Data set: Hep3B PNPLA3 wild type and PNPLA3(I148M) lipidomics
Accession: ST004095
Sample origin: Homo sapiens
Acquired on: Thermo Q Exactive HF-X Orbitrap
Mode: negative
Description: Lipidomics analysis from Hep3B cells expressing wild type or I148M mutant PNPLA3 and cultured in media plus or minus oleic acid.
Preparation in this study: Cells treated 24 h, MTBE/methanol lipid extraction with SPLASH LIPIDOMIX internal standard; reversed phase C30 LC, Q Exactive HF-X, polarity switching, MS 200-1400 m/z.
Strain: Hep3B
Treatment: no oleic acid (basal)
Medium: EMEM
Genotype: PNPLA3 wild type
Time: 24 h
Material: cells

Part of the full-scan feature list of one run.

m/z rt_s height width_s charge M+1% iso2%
355.3219 512 8.7e4 6 1 18 -
242.9944 512 4.9e4 18 - - -
717.4719 513 1.5e5 6 1 43 -
224.8799 513 5.9e4 101 - - -
761.5457 514 2.7e5 9 1 43 -
329.0325 514 1.9e5 188 - - -
734.5000 514 5.8e4 6 - - -
550.3880 517 8.2e4 7 1 26 -
236.9298 517 5.6e4 67 - - -
869.5339 519 1.9e5 8 1 61 18
693.4711 520 1.3e5 8 1 44 -
872.5445 520 1.2e5 13 1 49 23
901.5452 520 1.2e5 5 1 46 -
522.3928 520 8.0e4 10 - - -
401.0824 521 3.8e4 18 - - -
891.5200 522 5.5e4 17 - - -
594.4348 522 5.5e4 8 - - -
215.1285 522 5.1e4 32 - - -
666.4506 523 1.7e5 6 1 39 -
718.5744 523 1.6e5 27 - - -
861.4904 523 8.7e4 7 1 84 -
264.9343 523 7.6e4 49 - - -
929.4787 523 4.1e4 7 - - -
830.4987 523 3.8e4 5 - - -
1167.6998 524 3.3e5 6 1 61 21
691.5554 524 5.5e4 24 - - -
212.9644 524 4.5e4 102 - - -
1066.6530 524 3.4e5 7 1 55 25
842.5553 524 1.7e5 11 1 43 -
430.0690 524 6.9e4 34 - - -
762.5086 524 5.7e4 9 - - -
297.0591 524 4.3e4 47 - - -
610.4452 525 1.7e5 15 - - -
831.5033 525 1.6e5 8 1 45 -
719.5765 525 9.1e4 22 - - -
860.5906 526 1.6e5 17 - - -
802.4643 526 1.1e5 9 1 57 -
893.5191 526 1.1e5 6 - - -
216.8792 526 8.5e4 108 - - -
227.9815 526 4.6e4 55 - - -
923.4905 527 8.0e4 6 1 71 -
233.9303 527 6.6e4 28 - - -
784.4914 527 6.3e4 9 1 46 -
297.1617 527 3.8e4 6 - - -
249.9635 528 2.7e5 43 - - -
222.8778 528 1.2e5 117 - - -
220.8771 528 8.4e4 117 - - -
804.5766 528 4.2e4 47 - - -
265.1479 528 4.0e4 31 - - -
409.3112 528 3.6e4 6 - - -
815.5611 529 1.1e5 26 1 56 -
898.5603 529 1.0e5 10 1 65 -
839.6185 529 7.5e4 25 1 72 -
866.5556 529 5.9e4 14 - - -
754.5039 529 5.6e4 6 - - -
242.9944 529 5.5e4 16 - - -
455.4107 529 4.2e4 6 - - -
271.0159 530 3.5e5 40 - - -
611.4485 530 8.0e4 14 - - -
846.5320 530 5.3e4 16 - - -
1023.4796 531 9.2e4 11 1 67 -
467.4467 531 6.4e4 24 - - -
861.5924 531 5.8e4 17 - - -
821.5708 531 5.1e4 8 - - -
830.4988 531 4.0e4 7 - - -
904.6005 532 1.8e5 7 1 49 -
955.4929 532 1.8e5 11 - - -
212.9104 532 1.7e5 180 - - -
819.5893 532 6.0e4 6 - - -
949.4727 532 5.4e4 13 - - -
294.1791 532 5.4e4 10 - - -
1085.4521 532 5.1e4 11 - - -
452.9229 532 4.7e4 14 - - -
812.7227 532 4.6e4 7 - - -
211.0971 532 4.1e4 27 - - -
204.9399 532 4.1e4 25 - - -
204.8797 532 3.7e4 8 - - -
406.1846 532 3.7e4 7 - - -
242.1759 532 3.6e4 19 - - -
743.4870 533 2.1e5 8 - - -
744.4863 533 1.6e5 11 - - -
407.1686 533 1.1e5 33 - - -
681.6151 533 9.0e4 11 1 56 -
829.5922 533 8.4e4 10 1 80 -
473.2823 533 7.9e4 16 - - -
727.6478 533 5.8e4 14 - - -
204.8844 533 4.1e4 5 - - -
749.6026 534 2.6e5 17 1 50 14
794.5551 534 1.1e5 11 - - -
841.6279 534 9.2e4 18 - - -
1017.4626 534 6.3e4 12 - - -
221.8784 534 5.8e4 38 - - -
1091.4673 534 5.2e4 8 - - -
460.1182 534 4.5e4 13 - - -
530.3102 534 4.4e4 21 - - -
243.1599 534 4.2e4 25 - - -
474.2860 534 4.1e4 7 - - -
212.9986 534 4.0e4 23 - - -
811.5820 534 2.1e5 17 1 59 -
214.4677 534 1.4e5 14 - - -
